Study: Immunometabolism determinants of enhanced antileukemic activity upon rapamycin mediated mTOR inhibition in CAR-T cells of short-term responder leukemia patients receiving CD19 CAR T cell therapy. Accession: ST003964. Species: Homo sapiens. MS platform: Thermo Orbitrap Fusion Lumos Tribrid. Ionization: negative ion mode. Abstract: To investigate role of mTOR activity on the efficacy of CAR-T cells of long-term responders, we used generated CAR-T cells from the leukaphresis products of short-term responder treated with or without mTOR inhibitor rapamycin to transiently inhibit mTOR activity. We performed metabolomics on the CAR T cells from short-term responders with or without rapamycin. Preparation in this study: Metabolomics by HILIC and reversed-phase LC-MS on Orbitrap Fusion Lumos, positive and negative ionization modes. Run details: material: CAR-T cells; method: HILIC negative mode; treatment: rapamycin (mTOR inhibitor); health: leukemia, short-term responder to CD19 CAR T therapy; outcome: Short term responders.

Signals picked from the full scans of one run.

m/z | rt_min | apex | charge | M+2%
253.827 | 8.57 | 8.9e4 | - | -
261.813 | 8.57 | 5.8e4 | - | -
78.959 | 8.57 | 4.8e4 | - | -
219.845 | 8.58 | 1.6e5 | - | -
221.842 | 8.58 | 9.3e4 | - | -
116.010 | 8.58 | 8.1e4 | - | -
116.004 | 8.58 | 5.0e4 | - | -
208.935 | 8.59 | 9.9e4 | - | -
210.931 | 8.59 | 8.3e4 | - | -
176.039 | 8.61 | 4.2e4 | - | -
180.860 | 8.62 | 5.7e4 | - | -
130.957 | 8.63 | 8.7e4 | - | -
158.910 | 8.64 | 5.0e5 | - | -
198.954 | 8.65 | 6.3e4 | - | -
177.860 | 8.65 | 4.0e4 | - | -
174.964 | 8.66 | 6.7e4 | - | -
102.010 | 8.67 | 3.3e5 | - | -
93.009 | 8.67 | 1.3e5 | - | -
116.918 | 8.68 | 4.5e4 | - | -
140.976 | 8.70 | 2.7e5 | - | -
121.044 | 8.70 | 1.9e5 | - | -
125.946 | 8.70 | 1.1e5 | - | -
329.483 | 8.70 | 4.2e4 | - | -
89.970 | 8.71 | 2.2e5 | - | -
132.900 | 8.71 | 9.8e4 | - | -
101.024 | 8.73 | 1.0e5 | - | -
330.481 | 8.73 | 4.2e4 | - | -
87.973 | 8.75 | 3.9e5 | - | -
142.973 | 8.75 | 3.5e5 | - | -
140.976 | 8.75 | 3.1e5 | - | -
89.970 | 8.75 | 2.9e5 | - | -
195.976 | 8.75 | 2.1e5 | - | -
74.940 | 8.75 | 1.6e5 | - | -
123.949 | 8.75 | 1.3e5 | - | -
144.970 | 8.75 | 1.2e5 | - | -
108.920 | 8.75 | 8.7e4 | - | -
106.923 | 8.75 | 7.9e4 | - | -
248.979 | 8.75 | 5.7e4 | - | -
462.990 | 8.75 | 5.4e4 | 1 | 56
301.983 | 8.75 | 5.3e4 | - | -
91.967 | 8.75 | 4.4e4 | - | -
127.943 | 8.75 | 4.3e4 | - | -
193.979 | 8.76 | 1.6e5 | - | -
125.946 | 8.76 | 1.3e5 | - | -
197.973 | 8.76 | 1.1e5 | - | -
94.991 | 8.76 | 6.6e4 | - | -
328.484 | 8.76 | 4.4e4 | - | -
139.897 | 8.77 | 2.7e5 | - | -
138.860 | 8.77 | 5.2e4 | - | -
136.863 | 8.78 | 3.8e5 | - | -
77.055 | 8.78 | 5.9e4 | - | -
117.019 | 8.79 | 1.7e5 | - | -
88.004 | 8.79 | 1.4e5 | - | -
122.084 | 8.79 | 6.3e4 | - | -
139.897 | 8.80 | 3.1e5 | - | -
141.895 | 8.80 | 1.8e5 | - | -
143.892 | 8.80 | 4.4e4 | - | -
114.920 | 8.81 | 4.5e5 | - | -
130.957 | 8.81 | 8.7e4 | - | -
157.916 | 8.81 | 4.9e4 | - | -
160.908 | 8.81 | 3.4e5 | - | -
94.965 | 8.81 | 7.1e4 | - | -
194.906 | 8.82 | 3.6e5 | - | -
159.939 | 8.82 | 1.9e5 | 1 | -
210.931 | 8.82 | 1.6e5 | - | -
208.935 | 8.82 | 1.6e5 | - | -
116.918 | 8.82 | 1.2e5 | - | -
116.010 | 8.82 | 1.1e5 | - | -
212.927 | 8.82 | 6.0e4 | - | -
195.906 | 8.82 | 4.9e4 | - | -
215.877 | 8.82 | 4.8e4 | - | -
213.880 | 8.83 | 1.1e5 | - | -
170.082 | 8.83 | 8.4e4 | - | -
196.902 | 8.83 | 5.5e4 | - | -
158.847 | 8.83 | 4.7e4 | - | -
221.842 | 8.84 | 1.1e5 | - | -
116.004 | 8.84 | 1.1e5 | - | -
315.834 | 8.84 | 4.1e4 | - | -
160.936 | 8.85 | 2.6e5 | - | -
78.959 | 8.85 | 7.8e4 | - | -
118.001 | 8.85 | 7.6e4 | - | -
161.842 | 8.85 | 4.6e4 | - | -
168.832 | 8.85 | 4.4e4 | - | -
232.854 | 8.85 | 4.1e4 | - | -
261.892 | 8.86 | 3.4e5 | 1 | 65
219.845 | 8.86 | 1.7e5 | - | -
299.866 | 8.86 | 1.3e5 | - | -
258.819 | 8.86 | 1.3e5 | - | -
256.822 | 8.86 | 1.3e5 | - | -
297.869 | 8.86 | 1.2e5 | - | -
253.827 | 8.86 | 1.2e5 | - | -
148.864 | 8.86 | 1.2e5 | - | -
213.017 | 8.86 | 9.4e4 | - | -
260.816 | 8.86 | 4.8e4 | - | -
265.886 | 8.86 | 4.6e4 | - | -
301.863 | 8.86 | 4.5e4 | - | -
144.870 | 8.87 | 3.5e5 | - | -
146.867 | 8.87 | 3.5e5 | - | -
96.970 | 8.87 | 2.1e5 | - | -
96.922 | 8.87 | 9.6e4 | - | -
164.839 | 8.88 | 2.2e5 | - | -
108.902 | 8.88 | 1.5e5 | - | -
110.899 | 8.88 | 9.9e4 | - | -
238.913 | 8.88 | 7.8e4 | - | -
371.105 | 8.88 | 7.4e4 | - | -
130.889 | 8.88 | 5.6e4 | - | -
219.855 | 8.88 | 5.4e4 | - | -
129.995 | 8.88 | 4.7e4 | - | -
215.014 | 8.88 | 4.0e4 | - | -
162.842 | 8.89 | 2.2e5 | - | -
239.906 | 8.89 | 2.1e5 | 1 | 64
166.836 | 8.89 | 1.2e5 | - | -
275.036 | 8.89 | 8.7e4 | - | -
226.022 | 8.89 | 6.4e4 | - | -
122.976 | 8.89 | 6.3e4 | - | -
215.861 | 8.89 | 5.5e4 | - | -
144.067 | 8.89 | 4.9e4 | - | -
360.239 | 8.89 | 4.9e4 | - | -
217.858 | 8.89 | 4.3e4 | - | -
130.996 | 8.90 | 3.9e5 | - | -
179.841 | 8.90 | 8.5e4 | - | -
181.838 | 8.90 | 8.4e4 | - | -
111.009 | 8.90 | 5.3e4 | - | -
282.985 | 8.90 | 4.6e4 | - | -
154.869 | 8.91 | 2.0e5 | - | -
156.866 | 8.91 | 1.4e5 | - | -
317.059 | 8.91 | 9.4e4 | - | -
415.083 | 8.91 | 6.6e4 | - | -
132.993 | 8.91 | 6.0e4 | - | -
155.911 | 8.91 | 5.7e4 | - | -
221.852 | 8.91 | 5.1e4 | - | -
157.908 | 8.91 | 4.0e4 | - | -
319.056 | 8.91 | 1.2e5 | - | -
413.086 | 8.91 | 8.7e4 | - | -
507.116 | 8.91 | 7.1e4 | - | -
321.053 | 8.91 | 6.7e4 | - | -
509.113 | 8.91 | 5.0e4 | - | -
216.981 | 8.91 | 4.3e4 | - | -
203.799 | 8.91 | 4.0e4 | - | -
138.890 | 8.92 | 1.0e5 | - | -
198.018 | 8.93 | 5.5e4 | - | -
193.816 | 8.94 | 2.1e5 | - | -
182.930 | 8.94 | 1.3e5 | 1 | 42
176.837 | 8.94 | 9.7e4 | - | -
196.811 | 8.94 | 8.4e4 | - | -
411.089 | 8.94 | 4.8e4 | - | -
172.843 | 8.95 | 3.1e5 | - | -
174.840 | 8.95 | 3.0e5 | - | -
157.863 | 8.95 | 2.0e5 | - | -
151.874 | 8.95 | 9.1e4 | - | -
152.002 | 8.95 | 6.2e4 | - | -
169.834 | 8.98 | 1.7e5 | - | -
118.927 | 8.98 | 6.1e4 | - | -
264.951 | 8.98 | 5.6e4 | - | -
200.805 | 8.98 | 5.3e4 | - | -
97.965 | 8.99 | 8.6e4 | - | -
109.041 | 8.99 | 4.2e4 | - | -
187.098 | 9.00 | 1.0e5 | - | -
134.890 | 9.00 | 7.4e4 | - | -
304.988 | 9.00 | 4.1e4 | - | -
213.889 | 9.01 | 1.7e5 | - | -
209.949 | 9.01 | 1.5e5 | 1 | 15
139.871 | 9.01 | 4.5e4 | - | -
125.873 | 9.01 | 4.3e4 | - | -
167.837 | 9.02 | 1.4e5 | - | -
215.886 | 9.02 | 1.1e5 | - | -
137.874 | 9.02 | 7.0e4 | - | -
249.055 | 9.02 | 4.3e4 | - | -
243.968 | 9.03 | 5.0e5 | 1 | -
99.926 | 9.03 | 2.2e5 | - | -
187.042 | 9.03 | 1.5e5 | - | -
134.901 | 9.03 | 1.0e5 | - | -
134.901 | 9.03 | 9.6e4 | - | -
137.023 | 9.03 | 9.0e4 | - | -
265.050 | 9.04 | 7.8e4 | - | -
115.021 | 9.05 | 5.3e4 | - | -
250.048 | 9.06 | 8.4e4 | - | -
171.832 | 9.06 | 8.3e4 | - | -
243.062 | 9.06 | 6.9e4 | - | -
118.927 | 9.06 | 6.1e4 | - | -
171.947 | 9.07 | 2.5e5 | - | -
265.947 | 9.07 | 1.7e5 | 1 | -
171.889 | 9.07 | 6.7e4 | - | -
206.102 | 9.07 | 6.4e4 | - | -
156.018 | 9.07 | 4.3e4 | - | -
134.889 | 9.08 | 4.9e4 | - | -
261.813 | 9.10 | 9.0e4 | - | -
224.024 | 9.10 | 5.4e4 | - | -
315.834 | 9.10 | 5.3e4 | - | -
177.903 | 9.10 | 5.2e4 | - | -
317.830 | 9.10 | 4.4e4 | - | -
213.880 | 9.11 | 1.7e5 | - | -
116.934 | 9.11 | 4.3e4 | - | -
215.877 | 9.13 | 5.9e4 | - | -
255.927 | 9.14 | 4.0e4 | - | -
87.020 | 9.15 | 9.3e4 | - | -
252.045 | 9.16 | 5.6e4 | - | -
223.798 | 9.16 | 5.0e4 | - | -
131.035 | 9.17 | 4.7e5 | 1 | -
87.045 | 9.17 | 5.8e4 | - | -
100.934 | 9.19 | 3.0e5 | - | -
101.024 | 9.19 | 1.8e5 | - | -
115.921 | 9.19 | 1.5e5 | - | -
144.923 | 9.19 | 1.3e5 | - | -
132.923 | 9.19 | 6.0e4 | - | -
174.887 | 9.19 | 4.6e4 | - | -
101.934 | 9.19 | 4.0e4 | - | -
271.963 | 9.20 | 1.5e5 | - | -
98.907 | 9.20 | 1.5e5 | - | -
113.024 | 9.20 | 1.0e5 | - | -
143.035 | 9.20 | 5.9e4 | - | -
161.046 | 9.20 | 5.6e4 | - | -
100.905 | 9.20 | 4.4e4 | - | -
242.052 | 9.21 | 1.4e5 | - | -
116.934 | 9.21 | 5.7e4 | - | -
293.049 | 9.22 | 8.9e4 | - | -
179.056 | 9.23 | 1.1e5 | - | -
254.080 | 9.23 | 6.7e4 | - | -
114.020 | 9.23 | 6.4e4 | - | -
104.010 | 9.24 | 3.0e5 | 1 | -
216.854 | 9.24 | 5.5e4 | - | -
71.014 | 9.24 | 4.9e4 | - | -
127.001 | 9.25 | 7.9e4 | - | -
114.936 | 9.26 | 1.3e5 | - | -
269.088 | 9.27 | 1.6e5 | - | -
297.823 | 9.28 | 1.1e5 | 1 | 66
173.886 | 9.28 | 4.9e4 | - | -
333.800 | 9.28 | 4.3e4 | - | -
335.797 | 9.28 | 4.2e4 | - | -
243.968 | 9.29 | 2.6e5 | 1 | -
171.947 | 9.29 | 2.2e5 | - | -
137.036 | 9.29 | 4.0e4 | - | -
257.984 | 9.31 | 1.2e5 | 1 | -
128.035 | 9.31 | 5.5e4 | - | -
127.076 | 9.33 | 1.8e5 | - | -
131.035 | 9.33 | 1.6e5 | - | -
148.991 | 9.33 | 7.1e4 | - | -
168.997 | 9.33 | 6.8e4 | - | -
112.989 | 9.33 | 4.0e4 | - | -
173.082 | 9.35 | 1.7e5 | - | -
91.029 | 9.35 | 4.3e4 | - | -
116.934 | 9.36 | 6.9e4 | - | -
227.059 | 9.36 | 4.6e4 | - | -
286.951 | 9.36 | 4.2e4 | - | -
118.918 | 9.37 | 4.1e4 | - | -
273.883 | 9.38 | 4.4e4 | - | -
94.925 | 9.38 | 4.1e5 | - | -
209.934 | 9.38 | 1.7e5 | - | -
221.060 | 9.38 | 1.4e5 | - | -
262.990 | 9.38 | 1.0e5 | - | -
89.027 | 9.38 | 6.9e4 | - | -
89.028 | 9.38 | 6.0e4 | - | -
123.902 | 9.39 | 4.8e5 | - | -
125.900 | 9.39 | 2.4e5 | - | -
146.983 | 9.39 | 4.2e4 | - | -
119.017 | 9.40 | 4.7e5 | - | -
272.883 | 9.40 | 2.0e5 | - | -
116.010 | 9.40 | 8.2e4 | - | -
268.901 | 9.40 | 7.4e4 | - | -
211.931 | 9.40 | 7.1e4 | - | -
252.978 | 9.41 | 1.6e5 | - | -
274.087 | 9.41 | 1.1e5 | - | -
263.940 | 9.41 | 4.7e4 | - | -
330.956 | 9.41 | 4.0e4 | - | -
175.001 | 9.42 | 7.9e4 | - | -
250.982 | 9.43 | 3.4e5 | - | -
364.889 | 9.43 | 1.3e5 | 1 | 51
234.921 | 9.43 | 1.2e5 | - | -
212.927 | 9.43 | 1.2e5 | - | -
243.010 | 9.43 | 7.6e4 | - | -
328.959 | 9.43 | 7.4e4 | - | -
350.861 | 9.43 | 4.1e4 | - | -
288.909 | 9.44 | 4.0e5 | - | -
249.055 | 9.44 | 1.6e5 | - | -
287.912 | 9.44 | 1.3e5 | - | -
170.082 | 9.44 | 7.1e4 | - | -
290.905 | 9.44 | 5.4e4 | - | -
255.880 | 9.44 | 5.2e4 | - | -
274.880 | 9.44 | 4.5e4 | - | -
219.044 | 9.44 | 4.3e4 | - | -
278.001 | 9.45 | 1.0e5 | - | -
237.950 | 9.45 | 6.8e4 | - | -
292.891 | 9.47 | 1.5e5 | - | -
174.954 | 9.47 | 1.3e5 | - | -
310.902 | 9.47 | 8.1e4 | - | -
127.897 | 9.47 | 6.8e4 | - | -
123.902 | 9.48 | 4.6e5 | - | -
94.981 | 9.48 | 1.6e5 | - | -
313.931 | 9.48 | 1.5e5 | - | -
233.924 | 9.48 | 1.0e5 | - | -
314.930 | 9.48 | 6.0e4 | - | -
289.908 | 9.48 | 5.3e4 | - | -
176.949 | 9.48 | 5.1e4 | - | -
370.869 | 9.48 | 5.0e4 | - | -
256.961 | 9.48 | 1.1e5 | - | -
198.990 | 9.48 | 5.4e4 | - | -
212.965 | 9.50 | 4.4e4 | - | -
201.957 | 9.51 | 5.4e4 | - | -
132.953 | 9.52 | 4.6e4 | - | -
254.961 | 9.52 | 4.3e4 | - | -
173.004 | 9.53 | 1.9e5 | - | -
156.945 | 9.53 | 7.4e4 | - | -
192.959 | 9.54 | 1.0e5 | - | -
218.006 | 9.54 | 4.5e4 | - | -
98.972 | 9.56 | 3.8e5 | - | -
115.004 | 9.56 | 3.1e5 | - | -
228.028 | 9.56 | 8.3e4 | - | -
116.010 | 9.57 | 1.1e5 | - | -
197.808 | 9.58 | 1.9e5 | - | -
195.811 | 9.58 | 1.3e5 | - | -
199.805 | 9.58 | 9.1e4 | - | -
257.819 | 9.58 | 8.2e4 | - | -
255.822 | 9.58 | 8.1e4 | - | -
118.927 | 9.59 | 8.1e4 | - | -
292.946 | 9.59 | 7.4e4 | - | -
294.944 | 9.59 | 5.6e4 | - | -
276.972 | 9.59 | 4.4e4 | - | -
274.975 | 9.60 | 7.7e4 | - | -
316.890 | 9.60 | 4.6e4 | - | -
293.176 | 9.61 | 4.1e5 | - | -
265.947 | 9.61 | 1.9e5 | - | -
130.051 | 9.61 | 1.6e5 | - | -
285.099 | 9.61 | 8.6e4 | - | -
236.105 | 9.61 | 8.4e4 | - | -
354.143 | 9.61 | 8.2e4 | - | -
173.045 | 9.61 | 7.4e4 | - | -
165.061 | 9.61 | 5.6e4 | - | -
88.040 | 9.61 | 4.4e4 | - | -
215.092 | 9.61 | 4.3e4 | - | -
191.020 | 9.62 | 4.6e5 | - | -
223.034 | 9.62 | 4.2e5 | 1 | 35
166.072 | 9.62 | 1.3e5 | - | -
341.966 | 9.62 | 1.1e5 | 1 | -
129.019 | 9.62 | 6.5e4 | - | -
213.028 | 9.62 | 5.4e4 | - | -
432.954 | 9.62 | 4.8e4 | - | -
301.017 | 9.62 | 4.7e4 | - | -
255.047 | 9.62 | 4.2e4 | - | -
394.055 | 9.63 | 4.0e5 | 1 | -
87.009 | 9.63 | 3.2e5 | - | -
100.934 | 9.63 | 2.4e5 | - | -
261.063 | 9.63 | 2.2e5 | - | -
334.034 | 9.63 | 1.4e5 | - | -
303.110 | 9.63 | 1.3e5 | 1 | -
429.125 | 9.63 | 1.3e5 | 1 | -
369.113 | 9.63 | 1.1e5 | 1 | -
115.921 | 9.63 | 1.1e5 | - | -
221.155 | 9.63 | 7.7e4 | - | -
247.998 | 9.63 | 7.7e4 | - | -
111.020 | 9.63 | 5.3e4 | - | -
155.010 | 9.63 | 5.1e4 | - | -
264.951 | 9.63 | 4.9e4 | - | -
231.087 | 9.63 | 4.2e4 | - | -
286.000 | 9.64 | 2.3e5 | - | -
263.052 | 9.64 | 1.5e5 | - | -
248.081 | 9.64 | 1.0e5 | - | -
72.009 | 9.64 | 6.7e4 | - | -
132.924 | 9.64 | 5.6e4 | - | -
353.139 | 9.65 | 4.6e5 | - | -
121.030 | 9.65 | 2.2e5 | - | -
299.020 | 9.65 | 1.5e5 | - | -
195.045 | 9.65 | 1.1e5 | - | -
239.008 | 9.65 | 1.0e5 | - | -
309.171 | 9.65 | 6.6e4 | - | -
423.053 | 9.65 | 5.6e4 | - | -
435.142 | 9.65 | 5.5e4 | - | -
298.942 | 9.65 | 5.2e4 | - | -
445.098 | 9.65 | 4.2e4 | - | -
323.064 | 9.66 | 2.8e5 | 1 | -
290.969 | 9.66 | 2.8e5 | 1 | -
245.984 | 9.66 | 1.3e5 | - | -
339.040 | 9.66 | 1.1e5 | - | -
250.053 | 9.66 | 9.0e4 | - | -
300.939 | 9.66 | 6.3e4 | - | -
159.066 | 9.66 | 6.2e4 | - | -
145.051 | 9.66 | 5.7e4 | - | -
291.857 | 9.66 | 4.7e4 | - | -
302.055 | 9.66 | 4.5e4 | - | -
73.030 | 9.67 | 4.4e5 | - | -
307.086 | 9.67 | 5.1e4 | - | -
187.098 | 9.67 | 4.7e4 | - | -
119.017 | 9.67 | 4.9e5 | - | -
260.071 | 9.67 | 2.8e5 | - | -
114.934 | 9.67 | 1.4e5 | - | -
289.999 | 9.67 | 8.1e4 | - | -
294.179 | 9.67 | 7.2e4 | - | -
398.124 | 9.67 | 6.0e4 | - | -
241.005 | 9.67 | 4.2e4 | - | -
165.020 | 9.68 | 1.2e5 | - | -
195.906 | 9.68 | 9.4e4 | - | -
325.184 | 9.68 | 6.9e4 | - | -
311.169 | 9.68 | 6.1e4 | - | -
329.081 | 9.68 | 4.6e4 | - | -
100.004 | 9.69 | 4.8e4 | - | -
357.062 | 9.69 | 4.7e4 | - | -
165.092 | 9.69 | 4.6e4 | - | -
135.895 | 9.70 | 3.5e5 | - | -
153.869 | 9.70 | 3.5e5 | - | -
197.808 | 9.70 | 2.8e5 | - | -
119.947 | 9.70 | 2.8e5 | - | -
